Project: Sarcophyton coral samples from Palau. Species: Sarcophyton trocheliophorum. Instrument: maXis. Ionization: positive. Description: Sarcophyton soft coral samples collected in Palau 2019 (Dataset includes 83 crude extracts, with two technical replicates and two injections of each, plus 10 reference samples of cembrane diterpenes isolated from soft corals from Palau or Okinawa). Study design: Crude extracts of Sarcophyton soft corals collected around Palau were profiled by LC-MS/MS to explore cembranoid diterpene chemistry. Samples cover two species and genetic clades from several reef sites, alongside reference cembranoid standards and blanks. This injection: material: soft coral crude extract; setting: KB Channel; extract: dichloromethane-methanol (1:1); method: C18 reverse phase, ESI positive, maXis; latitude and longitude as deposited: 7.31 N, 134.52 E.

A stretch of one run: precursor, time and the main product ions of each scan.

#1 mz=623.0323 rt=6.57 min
• [393.9627,14]
• [413.9692,13]
• [415.9647,12]
• [455.9800,15]
• [475.9893,19]
• [477.9850,38]
• [540.0037,84]
• [541.0076,11]
• [558.0138,32]
• [623.0316,100]

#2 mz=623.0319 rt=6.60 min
• [393.9638,19]
• [413.9719,10]
• [415.9660,9]
• [455.9825,15]
• [475.9902,21]
• [477.9866,33]
• [540.0038,82]
• [541.0087,11]
• [558.0141,26]
• [623.0323,100]

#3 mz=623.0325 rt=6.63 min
• [393.9622,14]
• [413.9700,9]
• [415.9678,9]
• [455.9831,14]
• [475.9894,14]
• [477.9851,26]
• [540.0031,68]
• [541.0042,8]
• [558.0147,23]
• [623.0322,100]

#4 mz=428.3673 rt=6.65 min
• [84.9932,80]
• [85.9970,5]
• [95.0527,2]
• [144.0754,11]
• [267.2524,6]
• [285.2640,2]
• [369.2911,20]
• [370.2959,5]
• [428.3668,100]

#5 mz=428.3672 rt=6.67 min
• [84.9934,96]
• [85.9972,3]
• [123.0864,2]
• [144.0754,12]
• [267.2511,5]
• [285.2634,2]
• [369.2905,20]
• [370.2950,6]
• [428.3671,100]

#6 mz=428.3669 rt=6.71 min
• [84.9933,96]
• [85.0661,6]
• [85.9950,4]
• [144.0750,13]
• [267.2541,4]
• [367.1745,5]
• [368.1881,4]
• [369.2903,18]
• [370.2950,4]
• [428.3663,100]

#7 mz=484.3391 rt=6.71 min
• [136.0458,7]
• [146.9814,17]
• [159.0936,4]
• [206.1323,4]
• [228.1207,3]
• [360.3147,34]
• [361.3188,11]
• [409.2896,24]
• [410.2975,12]
• [484.3394,100]

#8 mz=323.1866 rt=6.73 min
• [121.0718,10]
• [133.0729,16]
• [147.0556,13]
• [149.0695,18]
• [150.0719,9]
• [175.0897,60]
• [176.0921,18]
• [188.0732,30]
• [197.0803,15]
• [323.1855,100]

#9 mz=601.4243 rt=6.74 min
• [107.0539,10]
• [149.0699,11]
• [163.0869,12]
• [175.0885,52]
• [177.1046,12]
• [189.1056,22]
• [283.1917,63]
• [284.1953,13]
• [301.2032,100]
• [302.2067,23]

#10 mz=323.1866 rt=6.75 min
• [105.0382,10]
• [107.0527,11]
• [135.0526,11]
• [147.0580,9]
• [149.0695,16]
• [170.0628,10]
• [175.0889,27]
• [176.0930,16]
• [188.0735,21]
• [323.1859,100]

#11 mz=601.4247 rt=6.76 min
• [107.0541,9]
• [149.0702,12]
• [163.0874,14]
• [175.0888,54]
• [177.1043,13]
• [189.1054,26]
• [283.1915,62]
• [284.1948,13]
• [301.2036,100]
• [302.2064,23]

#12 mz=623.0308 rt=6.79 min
• [323.1864,10]
• [393.9631,15]
• [413.9716,11]
• [415.9684,10]
• [455.9827,17]
• [475.9872,13]
• [477.9857,34]
• [540.0045,73]
• [558.0153,22]
• [623.0316,100]

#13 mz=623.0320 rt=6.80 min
• [331.9421,11]
• [393.9633,23]
• [413.9703,16]
• [415.9656,13]
• [455.9805,21]
• [475.9894,21]
• [477.9848,36]
• [540.0031,91]
• [558.0148,31]
• [623.0323,100]

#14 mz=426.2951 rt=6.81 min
• [98.9514,6]
• [138.0244,5]
• [139.0333,7]
• [346.2983,7]
• [347.2992,5]
• [362.2925,22]
• [363.2975,6]
• [367.1747,5]
• [424.3102,4]
• [426.2934,100]

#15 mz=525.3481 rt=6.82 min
• [104.0735,2]
• [107.0525,1]
• [184.0495,2]
• [209.0974,2]
• [210.0956,1]
• [339.1804,1]
• [522.3870,5]
• [523.3309,1]
• [523.3950,2]
• [525.3468,100]

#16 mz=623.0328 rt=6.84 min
• [393.9620,17]
• [413.9725,11]
• [415.9648,9]
• [455.9818,18]
• [475.9882,18]
• [477.9869,29]
• [540.0025,76]
• [541.0081,8]
• [558.0151,27]
• [623.0323,100]

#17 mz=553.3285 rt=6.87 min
• [133.0728,18]
• [197.1116,19]
• [202.0424,100]
• [204.0398,46]
• [209.1113,20]
• [211.1280,30]
• [223.1288,19]
• [235.1333,19]
• [408.2229,25]
• [440.2494,30]

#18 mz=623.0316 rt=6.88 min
• [331.9430,9]
• [393.9636,15]
• [413.9701,13]
• [455.9807,12]
• [475.9871,13]
• [477.9851,27]
• [540.0032,72]
• [541.0116,9]
• [558.0140,21]
• [623.0305,100]

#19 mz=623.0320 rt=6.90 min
• [393.9631,12]
• [413.9717,9]
• [415.9657,8]
• [455.9831,14]
• [475.9883,20]
• [477.9852,32]
• [540.0042,76]
• [541.0059,8]
• [558.0154,24]
• [623.0320,100]

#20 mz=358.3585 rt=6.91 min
• [86.0260,3]
• [95.0518,6]
• [104.9360,4]
• [105.0397,3]
• [109.0693,2]
• [120.9713,4]
• [133.0374,3]
• [294.3062,5]
• [326.3302,100]
• [327.3340,18]

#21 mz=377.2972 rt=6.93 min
• [109.0340,5]
• [123.0511,9]
• [179.1204,100]
• [180.1245,14]
• [193.1381,4]
• [359.2859,3]
• [377.2962,28]

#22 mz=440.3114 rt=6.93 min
• [152.0427,9]
• [166.0600,2]
• [222.1289,2]
• [236.1426,2]
• [360.3120,7]
• [362.2932,2]
• [376.3102,18]
• [377.3132,6]
• [425.2848,2]
• [440.3108,100]

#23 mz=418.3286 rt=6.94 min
• [90.0035,4]
• [108.0165,13]
• [126.0626,2]
• [336.3151,41]
• [337.3185,10]
• [354.3270,100]
• [355.3302,23]
• [356.3334,3]

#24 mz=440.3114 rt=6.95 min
• [124.0071,2]
• [152.0426,10]
• [166.0583,2]
• [236.1450,2]
• [360.3146,6]
• [362.2952,2]
• [376.3104,15]
• [377.3128,4]
• [425.2842,2]
• [440.3112,100]

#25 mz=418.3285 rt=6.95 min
• [90.0029,5]
• [108.0165,14]
• [336.3157,50]
• [337.3189,10]
• [354.3272,100]
• [355.3305,21]
• [356.3351,3]

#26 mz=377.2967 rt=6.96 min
• [109.0332,9]
• [123.0511,75]
• [135.0531,9]
• [179.1204,70]
• [180.1240,6]
• [303.2219,6]
• [321.2306,65]
• [322.2335,12]
• [359.2848,11]
• [377.2969,100]

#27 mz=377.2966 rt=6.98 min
• [95.0528,6]
• [123.0509,83]
• [135.0528,8]
• [137.0682,9]
• [179.1207,37]
• [303.2204,6]
• [321.2306,68]
• [322.2353,14]
• [359.2854,7]
• [377.2965,100]

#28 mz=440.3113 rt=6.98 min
• [124.0085,3]
• [149.0567,2]
• [152.0422,10]
• [264.1759,3]
• [306.2303,3]
• [360.3109,4]
• [376.3114,17]
• [377.3090,6]
• [421.2625,6]
• [440.3116,100]

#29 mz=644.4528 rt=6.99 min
• [104.0750,50]
• [264.2521,37]
• [280.2483,20]
• [325.2037,27]
• [341.1973,18]
• [502.4933,37]
• [503.5034,20]
• [520.5056,25]
• [641.4235,19]
• [644.4536,100]

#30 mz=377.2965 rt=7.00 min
• [109.0340,16]
• [121.0725,15]
• [123.0510,87]
• [137.0682,10]
• [179.1200,63]
• [311.1757,13]
• [321.2300,46]
• [322.2370,11]
• [329.1900,15]
• [377.2953,100]

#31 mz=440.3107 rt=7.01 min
• [121.0752,5]
• [152.0414,9]
• [157.0772,5]
• [360.3134,9]
• [376.3122,23]
• [377.2998,5]
• [421.2568,5]
• [425.2854,7]
• [438.2886,11]
• [440.3115,100]

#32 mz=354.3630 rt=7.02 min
• [147.0927,5]
• [230.1206,6]
• [266.2712,9]
• [284.2799,37]
• [293.1644,9]
• [311.1767,18]
• [312.1810,7]
• [329.1873,13]
• [336.3539,22]
• [354.3634,100]

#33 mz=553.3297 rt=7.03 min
• [119.0549,77]
• [121.0336,51]
• [163.0538,54]
• [169.0773,59]
• [196.1034,100]
• [197.0752,50]
• [208.1048,53]
• [211.1257,87]
• [551.3515,84]
• [553.3256,96]

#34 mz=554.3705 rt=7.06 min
• [145.0731,1]
• [226.9299,1]
• [227.1260,1]
• [340.3060,1]
• [357.1426,1]
• [551.3527,1]
• [551.8625,1]
• [552.3143,1]
• [552.4691,1]
• [554.3701,100]

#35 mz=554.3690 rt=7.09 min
• [133.0726,1]
• [157.0770,1]
• [340.3099,2]
• [367.1906,1]
• [389.2411,1]
• [417.1861,1]
• [435.1171,1]
• [551.3587,2]
• [552.4052,1]
• [554.3694,100]

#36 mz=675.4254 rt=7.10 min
• [339.1811,11]
• [341.1966,18]
• [355.1775,38]
• [356.1856,13]
• [357.1956,33]
• [359.2090,11]
• [373.1958,13]
• [672.4005,17]
• [673.4070,100]
• [675.4260,82]

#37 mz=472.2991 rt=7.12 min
• [105.0402,6]
• [168.1151,15]
• [169.1192,6]
• [178.1024,5]
• [331.2086,7]
• [350.0260,5]
• [412.2765,69]
• [413.2766,19]
• [469.4311,7]
• [472.3000,100]

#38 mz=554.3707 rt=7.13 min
• [187.0874,3]
• [197.0735,3]
• [198.0782,3]
• [215.0860,3]
• [216.0909,2]
• [233.0987,3]
• [243.0820,4]
• [261.0966,3]
• [552.3508,2]
• [554.3682,100]

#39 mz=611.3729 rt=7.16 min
• [145.0747,18]
• [163.0516,37]
• [171.0943,15]
• [183.0965,17]
• [187.0900,15]
• [225.1415,20]
• [279.1605,18]
• [297.1712,100]
• [298.1752,28]
• [315.1823,20]

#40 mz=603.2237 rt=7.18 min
• [498.2021,60]
• [499.2073,58]
• [500.2139,20]
• [526.1966,14]
• [527.2048,81]
• [528.2090,30]
• [529.2060,14]
• [543.2050,14]
• [544.2035,14]
• [603.2211,100]

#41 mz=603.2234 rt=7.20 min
• [483.2155,15]
• [498.1995,61]
• [499.2090,66]
• [500.2157,29]
• [501.2221,21]
• [527.2034,74]
• [528.2084,34]
• [529.2178,22]
• [543.1992,16]
• [603.2228,100]

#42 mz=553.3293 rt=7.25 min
• [121.0717,48]
• [133.0729,48]
• [143.0587,49]
• [157.0772,42]
• [169.0777,56]
• [171.0935,63]
• [196.1035,51]
• [197.1110,44]
• [211.1282,100]
• [553.3325,73]

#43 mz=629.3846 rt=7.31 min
• [151.0847,16]
• [163.0509,100]
• [177.0691,29]
• [241.1057,18]
• [251.1647,20]
• [269.1740,19]
• [279.1623,18]
• [297.1720,73]
• [298.1758,22]
• [315.1837,49]

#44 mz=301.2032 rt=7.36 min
• [105.0375,51]
• [107.0533,100]
• [119.0552,53]
• [131.0569,72]
• [133.0723,60]
• [145.0741,61]
• [159.0914,68]
• [163.0874,52]
• [175.0877,99]
• [189.1052,53]

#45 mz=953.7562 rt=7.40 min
• [75.0073,6]
• [93.0208,21]
• [133.0213,4]
• [253.2733,2]
• [327.3148,5]
• [345.3262,100]
• [346.3299,22]
• [347.3326,3]
• [423.3393,5]
• [499.3567,3]

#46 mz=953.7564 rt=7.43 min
• [93.0211,34]
• [184.0469,9]
• [345.3260,100]
• [346.3311,22]
• [424.3159,33]
• [499.3575,36]
• [500.3633,9]
• [553.2563,61]
• [554.2532,30]
• [950.5733,11]

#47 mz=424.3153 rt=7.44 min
• [136.0455,6]
• [150.0625,4]
• [178.0975,3]
• [206.1308,3]
• [220.1480,3]
• [346.3011,1]
• [360.3142,16]
• [361.3177,3]
• [409.2911,2]
• [424.3148,100]

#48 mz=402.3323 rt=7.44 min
• [108.0165,12]
• [338.3313,100]
• [339.3340,22]
• [340.3370,3]

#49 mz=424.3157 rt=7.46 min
• [136.0456,9]
• [150.0629,5]
• [178.0977,3]
• [206.1298,2]
• [220.1486,3]
• [346.2969,2]
• [360.3142,13]
• [361.3179,4]
• [409.2904,2]
• [424.3153,100]

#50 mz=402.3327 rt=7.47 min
• [108.0163,11]
• [338.3313,100]
• [339.3346,20]
• [340.3378,3]

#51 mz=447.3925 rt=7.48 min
• [108.0161,23]
• [159.0975,4]
• [264.2552,6]
• [320.3253,4]
• [338.3311,100]
• [339.3332,29]
• [343.2055,5]
• [384.3238,6]
• [402.3350,8]
• [445.2554,4]

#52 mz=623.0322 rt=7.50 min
• [331.9422,10]
• [393.9622,16]
• [413.9707,9]
• [415.9656,8]
• [455.9814,12]
• [475.9893,15]
• [477.9857,27]
• [540.0049,75]
• [558.0165,23]
• [623.0322,100]

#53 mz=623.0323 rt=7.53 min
• [393.9620,16]
• [413.9708,12]
• [415.9643,13]
• [455.9816,19]
• [475.9895,19]
• [477.9831,31]
• [540.0040,97]
• [541.0079,10]
• [558.0137,29]
• [623.0315,100]

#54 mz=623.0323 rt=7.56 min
• [339.2758,22]
• [393.9632,21]
• [413.9686,12]
• [415.9663,12]
• [455.9818,17]
• [475.9902,20]
• [477.9849,37]
• [540.0040,90]
• [558.0151,30]
• [623.0312,100]

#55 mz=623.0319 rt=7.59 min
• [331.9430,11]
• [393.9630,15]
• [413.9696,11]
• [455.9816,14]
• [475.9888,15]
• [477.9853,30]
• [540.0046,83]
• [541.0061,9]
• [558.0145,27]
• [623.0317,100]

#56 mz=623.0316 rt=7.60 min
• [393.9622,19]
• [413.9682,12]
• [415.9665,9]
• [455.9837,16]
• [475.9901,21]
• [477.9827,28]
• [540.0043,83]
• [541.0062,9]
• [558.0154,22]
• [623.0323,100]

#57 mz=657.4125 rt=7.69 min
• [325.1630,18]
• [339.1827,100]
• [340.1888,54]
• [341.1963,58]
• [343.2127,19]
• [355.1812,39]
• [357.1932,34]
• [654.3884,16]
• [655.4030,90]
• [657.4125,91]

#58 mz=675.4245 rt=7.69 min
• [325.1307,100]
• [326.1331,73]
• [339.1821,32]
• [341.1985,34]
• [355.1775,96]
• [356.1826,38]
• [357.1942,49]
• [659.4313,37]
• [673.4100,73]
• [675.4250,57]

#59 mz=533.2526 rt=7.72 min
• [471.2496,5]
• [487.2461,4]
• [500.2181,12]
• [501.2210,4]
• [505.2527,9]
• [515.2412,100]
• [516.2445,39]
• [517.2487,8]
• [518.2325,4]
• [533.2520,88]

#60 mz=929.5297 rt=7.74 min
• [104.0774,1]
• [184.0499,3]
• [325.1334,1]
• [566.5521,2]
• [653.3202,5]
• [654.3129,3]
• [679.3317,4]
• [767.4675,1]
• [926.6146,1]
• [929.5290,100]

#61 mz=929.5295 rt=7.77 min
• [143.0583,4]
• [184.0512,6]
• [369.1543,4]
• [566.5479,11]
• [653.3165,10]
• [667.6088,6]
• [679.3350,5]
• [873.5510,4]
• [927.5652,9]
• [929.5309,100]

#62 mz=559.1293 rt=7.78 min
• [157.0737,1]
• [223.0445,2]
• [225.0284,1]
• [226.0325,1]
• [301.0467,2]
• [356.0597,2]
• [357.0597,2]
• [358.0585,1]
• [458.2933,1]
• [559.1292,100]

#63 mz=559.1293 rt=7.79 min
• [225.0446,2]
• [227.0209,3]
• [285.0017,2]
• [286.9943,2]
• [357.0630,2]
• [457.2887,2]
• [556.3549,4]
• [557.3529,3]
• [557.4346,3]
• [559.1270,100]

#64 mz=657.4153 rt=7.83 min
• [227.0852,18]
• [244.1254,17]
• [339.1816,76]
• [340.1858,20]
• [341.1996,59]
• [355.1796,37]
• [357.1923,49]
• [654.4553,27]
• [655.4030,58]
• [657.4154,100]

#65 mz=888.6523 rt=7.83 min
• [104.0749,51]
• [105.0790,7]
• [184.0509,32]
• [368.0419,10]
• [482.3545,36]
• [483.3541,10]
• [510.3921,32]
• [520.5041,22]
• [870.6327,8]
• [888.6508,100]

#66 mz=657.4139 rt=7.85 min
• [339.1830,70]
• [341.1963,68]
• [342.2046,20]
• [343.2135,25]
• [355.1786,17]
• [357.1939,38]
• [373.1853,16]
• [654.4274,18]
• [655.4147,38]
• [657.4160,100]

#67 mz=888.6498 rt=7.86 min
• [104.0746,45]
• [184.0510,30]
• [313.2603,13]
• [482.3553,31]
• [483.3561,11]
• [510.3880,35]
• [511.3883,14]
• [520.5060,25]
• [870.6437,10]
• [888.6470,100]

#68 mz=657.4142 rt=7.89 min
• [339.1807,55]
• [340.1905,20]
• [341.1971,68]
• [342.2062,19]
• [343.2103,19]
• [355.1785,18]
• [357.1931,22]
• [373.1889,19]
• [655.4075,66]
• [657.4152,100]

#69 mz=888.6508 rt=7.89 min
• [104.0750,43]
• [184.0491,23]
• [368.0413,7]
• [482.3573,25]
• [483.3538,8]
• [502.4958,15]
• [510.3912,23]
• [520.5106,21]
• [521.5108,7]
• [888.6526,100]

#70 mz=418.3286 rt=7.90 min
• [81.0351,9]
• [95.0521,10]
• [97.0677,6]
• [109.0700,10]
• [123.0900,6]
• [124.0137,100]
• [126.0106,7]
• [157.0791,9]
• [318.2677,7]
• [336.2772,9]

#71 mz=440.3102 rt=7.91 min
• [93.0359,2]
• [165.0729,2]
• [338.3408,2]
• [369.3172,5]
• [377.2922,2]
• [437.2259,2]
• [437.3152,8]
• [438.1881,2]
• [438.3295,4]
• [440.3098,100]

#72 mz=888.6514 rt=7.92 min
• [104.0748,48]
• [184.0515,22]
• [368.0447,9]
• [482.3561,27]
• [483.3632,11]
• [510.3868,28]
• [511.3910,8]
• [520.5052,18]
• [870.6323,12]
• [888.6506,100]

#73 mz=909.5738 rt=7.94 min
• [390.0269,6]
• [459.3058,19]
• [460.3024,5]
• [849.5512,9]
• [850.5658,5]
• [851.5554,13]
• [905.5304,17]
• [906.5270,32]
• [907.5240,9]
• [909.5769,100]

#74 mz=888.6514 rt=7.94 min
• [104.0746,43]
• [184.0510,30]
• [482.3563,26]
• [483.3577,7]
• [510.3898,24]
• [511.3798,6]
• [520.5052,25]
• [521.5126,9]
• [870.6393,9]
• [888.6512,100]

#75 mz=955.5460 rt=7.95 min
• [333.2315,1]
• [347.0842,1]
• [635.3841,1]
• [679.3330,12]
• [680.3437,3]
• [681.3359,1]
• [793.4917,1]
• [794.4993,1]
• [955.5457,100]

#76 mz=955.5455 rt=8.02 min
• [289.1696,2]
• [339.1646,2]
• [359.2106,2]
• [541.3715,7]
• [542.3666,2]
• [653.3147,6]
• [654.3295,4]
• [705.3625,3]
• [952.5721,3]
• [955.5470,100]

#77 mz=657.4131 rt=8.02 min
• [310.1780,40]
• [339.1825,100]
• [341.1982,64]
• [343.2106,32]
• [355.1764,23]
• [357.1895,24]
• [371.1741,18]
• [541.3666,17]
• [655.4016,77]
• [657.4116,58]

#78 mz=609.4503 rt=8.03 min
• [133.0729,7]
• [200.9294,8]
• [307.2159,11]
• [331.1729,7]
• [341.2100,8]
• [541.3690,100]
• [542.3763,31]
• [543.3734,8]
• [606.0568,8]
• [607.3962,14]

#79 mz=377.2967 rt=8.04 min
• [109.0331,4]
• [123.0516,10]
• [179.1202,100]
• [180.1242,13]
• [193.1364,3]
• [321.2312,2]
• [359.2845,2]
• [377.2965,26]

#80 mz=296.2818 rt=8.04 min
• [86.0249,45]
• [96.0467,24]
• [105.0392,11]
• [173.1057,5]
• [183.0937,8]
• [251.1279,6]
• [254.2674,6]
• [268.2859,17]
• [278.2686,7]
• [296.2811,100]

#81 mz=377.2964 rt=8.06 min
• [109.0339,7]
• [123.0513,65]
• [124.0538,8]
• [179.1204,96]
• [180.1243,11]
• [303.2193,8]
• [321.2309,64]
• [322.2318,8]
• [359.2832,10]
• [377.2963,100]

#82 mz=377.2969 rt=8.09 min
• [95.0525,8]
• [123.0513,100]
• [124.0545,8]
• [135.0528,7]
• [137.0688,8]
• [179.1209,21]
• [321.2318,66]
• [322.2350,10]
• [359.2862,8]
• [377.2964,81]

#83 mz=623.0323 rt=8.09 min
• [331.9423,10]
• [393.9634,16]
• [413.9688,10]
• [415.9662,12]
• [455.9815,14]
• [475.9885,16]
• [477.9839,28]
• [540.0036,82]
• [558.0154,26]
• [623.0312,100]

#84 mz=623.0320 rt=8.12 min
• [331.9435,9]
• [393.9620,19]
• [413.9708,10]
• [415.9662,13]
• [455.9826,18]
• [475.9906,19]
• [477.9849,31]
• [540.0041,91]
• [558.0134,28]
• [623.0320,100]

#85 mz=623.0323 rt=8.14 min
• [331.9432,9]
• [393.9625,19]
• [413.9712,12]
• [415.9652,13]
• [455.9837,20]
• [475.9891,22]
• [477.9852,38]
• [540.0042,89]
• [558.0154,29]
• [623.0322,100]

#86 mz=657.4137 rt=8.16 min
• [325.2006,10]
• [337.1677,11]
• [339.1833,100]
• [340.1881,21]
• [341.1975,29]
• [343.2131,14]
• [357.1900,16]
• [655.0975,10]
• [655.4089,32]
• [657.4158,43]

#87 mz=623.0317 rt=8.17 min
• [393.9645,17]
• [413.9690,10]
• [415.9654,11]
• [455.9811,18]
• [475.9901,18]
• [477.9852,30]
• [540.0031,80]
• [541.0048,10]
• [558.0147,26]
• [623.0325,100]

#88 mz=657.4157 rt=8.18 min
• [310.1783,16]
• [337.1685,16]
• [339.1827,100]
• [340.1895,43]
• [341.1987,44]
• [343.2144,31]
• [355.1794,47]
• [357.1929,33]
• [655.4180,83]
• [657.4230,71]

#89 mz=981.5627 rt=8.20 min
• [334.2301,1]
• [517.2775,1]
• [679.3332,8]
• [680.3350,3]
• [681.3403,1]
• [705.3510,4]
• [706.3652,1]
• [819.5031,1]
• [820.5143,1]
• [981.5626,100]

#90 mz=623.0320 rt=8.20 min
• [331.9430,9]
• [393.9628,23]
• [413.9694,14]
• [415.9663,11]
• [455.9838,20]
• [475.9889,20]
• [477.9856,32]
• [540.0043,90]
• [558.0145,28]
• [623.0322,100]

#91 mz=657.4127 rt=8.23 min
• [337.1668,16]
• [338.1722,10]
• [339.1823,100]
• [340.1858,26]
• [341.1959,30]
• [343.2118,16]
• [355.1767,10]
• [357.1921,17]
• [655.4142,35]
• [657.4180,28]

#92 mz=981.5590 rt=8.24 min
• [135.0535,3]
• [317.1590,3]
• [343.2169,4]
• [358.1977,3]
• [405.1240,4]
• [661.3984,4]
• [679.3229,8]
• [979.5807,5]
• [979.6646,5]
• [981.5613,100]

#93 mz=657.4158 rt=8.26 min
• [311.1830,15]
• [337.1689,15]
• [339.1827,100]
• [340.1843,32]
• [341.1974,45]
• [343.2146,24]
• [355.1787,24]
• [357.1949,21]
• [655.4189,64]
• [657.4162,71]

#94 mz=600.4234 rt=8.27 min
• [123.0867,7]
• [147.0896,7]
• [159.0924,7]
• [175.0920,6]
• [195.0935,7]
• [197.1133,5]
• [217.1063,6]
• [344.1764,19]
• [597.4081,9]
• [600.4248,100]

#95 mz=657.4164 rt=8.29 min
• [339.1810,100]
• [340.1897,31]
• [341.1943,53]
• [343.2135,17]
• [355.1796,24]
• [356.2124,19]
• [357.1929,20]
• [373.1930,13]
• [655.4180,55]
• [657.4261,55]

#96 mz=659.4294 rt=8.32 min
• [339.1820,21]
• [340.1876,13]
• [341.1970,17]
• [343.2179,7]
• [355.1792,17]
• [356.1823,7]
• [371.1726,7]
• [656.4217,8]
• [657.4227,35]
• [659.4271,100]

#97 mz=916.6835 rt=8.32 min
• [104.0749,41]
• [184.0511,22]
• [368.0347,7]
• [433.3293,12]
• [510.3894,57]
• [511.3953,11]
• [548.5375,7]
• [572.3437,12]
• [898.6743,9]
• [916.6833,100]

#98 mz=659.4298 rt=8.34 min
• [310.1756,2]
• [339.1823,8]
• [340.1870,3]
• [341.1976,7]
• [343.2123,4]
• [355.1796,3]
• [357.1947,5]
• [656.4211,5]
• [657.4230,13]
• [659.4294,100]

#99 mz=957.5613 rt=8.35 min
• [132.0736,1]
• [639.4096,1]
• [655.3347,4]
• [679.3317,2]
• [681.3520,3]
• [706.3530,2]
• [795.5092,2]
• [901.5734,2]
• [955.6467,2]
• [957.5609,100]

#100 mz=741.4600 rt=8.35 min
• [104.0756,11]
• [132.0759,14]
• [313.2592,11]
• [491.2559,17]
• [492.2567,15]
• [708.4627,8]
• [738.5579,23]
• [739.4635,12]
• [739.5568,13]
• [741.4575,100]

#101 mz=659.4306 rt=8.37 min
• [339.1831,15]
• [340.1855,8]
• [341.1986,12]
• [343.2145,6]
• [355.1785,8]
• [357.1936,14]
• [371.1722,5]
• [656.4120,7]
• [657.4178,23]
• [659.4298,100]

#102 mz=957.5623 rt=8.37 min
• [184.0525,3]
• [335.1439,3]
• [338.1680,3]
• [355.1769,4]
• [560.3617,5]
• [637.4018,3]
• [655.3306,3]
• [656.3339,4]
• [955.6349,3]
• [957.5639,100]

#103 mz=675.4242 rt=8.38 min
• [325.1276,9]
• [339.1797,13]
• [341.1981,21]
• [355.1823,24]
• [357.1920,18]
• [613.4462,11]
• [672.4096,18]
• [673.4106,22]
• [673.4486,29]
• [675.4253,100]

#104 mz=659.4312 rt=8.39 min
• [339.1823,48]
• [340.1903,29]
• [341.1970,42]
• [342.1991,17]
• [355.1765,20]
• [357.1920,28]
• [371.1744,27]
• [656.4242,18]
• [657.4221,83]
• [659.4311,100]

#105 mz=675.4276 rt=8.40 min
• [339.1808,11]
• [341.1997,20]
• [343.2146,16]
• [355.1762,15]
• [357.1974,20]
• [371.1747,12]
• [613.4478,11]
• [672.4257,11]
• [673.4410,23]
• [675.4250,100]

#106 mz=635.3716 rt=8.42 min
• [119.0577,2]
• [321.1703,6]
• [337.1667,100]
• [338.1718,23]
• [339.1791,6]
• [355.1740,4]
• [632.4126,4]
• [633.4162,5]
• [635.3751,13]

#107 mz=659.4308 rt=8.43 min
• [339.1836,50]
• [340.1868,26]
• [341.1990,57]
• [343.2145,29]
• [355.1758,36]
• [357.1960,30]
• [371.1738,28]
• [656.4131,23]
• [657.4249,74]
• [659.4304,100]

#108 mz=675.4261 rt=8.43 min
• [327.2160,26]
• [329.2318,37]
• [339.1830,36]
• [341.1995,35]
• [343.2142,27]
• [355.1783,52]
• [357.1911,44]
• [359.2138,42]
• [673.4413,58]
• [675.4280,100]

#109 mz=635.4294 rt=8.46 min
• [299.1879,7]
• [329.2325,13]
• [337.1667,25]
• [338.1734,12]
• [339.1871,7]
• [355.1788,22]
• [356.1823,17]
• [632.4117,10]
• [633.4299,11]
• [635.4280,100]

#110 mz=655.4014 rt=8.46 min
• [337.1656,43]
• [338.1717,57]
• [339.1815,100]
• [340.1863,34]
• [341.1971,67]
• [342.2013,20]
• [355.1781,88]
• [357.1938,30]
• [653.4289,30]
• [655.4095,91]

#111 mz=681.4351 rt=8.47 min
• [147.0891,2]
• [367.3122,2]
• [369.1951,16]
• [370.2002,7]
• [429.2195,11]
• [430.2185,2]
• [621.4077,4]
• [622.4104,3]
• [679.4365,2]
• [681.4349,100]

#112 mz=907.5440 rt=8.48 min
• [184.0538,1]
• [313.2615,2]
• [651.3005,4]
• [659.3639,9]
• [660.3689,2]
• [745.4934,1]
• [851.5543,2]
• [905.5609,1]
• [905.6048,1]
• [907.5458,100]

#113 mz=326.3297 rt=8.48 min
• [95.0520,5]
• [109.0699,4]
• [133.0737,5]
• [172.1535,5]
• [185.1092,5]
• [243.8677,4]
• [256.2476,44]
• [257.2497,10]
• [279.0779,4]
• [326.3300,100]

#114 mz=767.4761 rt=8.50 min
• [104.0750,2]
• [184.0504,7]
• [491.2573,17]
• [492.2605,5]
• [517.2740,11]
• [518.2770,3]
• [764.5745,5]
• [765.5074,5]
• [765.5719,2]
• [767.4733,100]

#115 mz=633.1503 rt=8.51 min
• [145.0732,3]
• [321.1729,6]
• [337.1653,5]
• [339.1786,3]
• [356.0576,3]
• [357.0556,4]
• [487.4672,2]
• [505.4767,3]
• [631.4567,4]
• [633.1505,100]

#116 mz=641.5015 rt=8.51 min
• [260.2223,40]
• [334.3005,25]
• [338.1757,16]
• [355.1764,18]
• [498.4632,81]
• [499.4691,29]
• [516.4730,100]
• [517.4796,38]
• [518.4883,17]
• [639.4080,54]

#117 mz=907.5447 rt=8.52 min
• [175.0844,8]
• [184.0516,11]
• [767.4739,79]
• [768.4673,26]
• [769.4844,13]
• [792.4763,8]
• [851.5571,29]
• [852.5611,14]
• [905.5964,10]
• [907.5482,100]

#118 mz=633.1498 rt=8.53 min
• [321.1696,45]
• [322.1776,6]
• [331.1821,4]
• [337.1651,15]
• [338.1704,4]
• [339.1835,6]
• [357.0567,4]
• [505.4758,4]
• [631.4019,6]
• [633.1508,100]
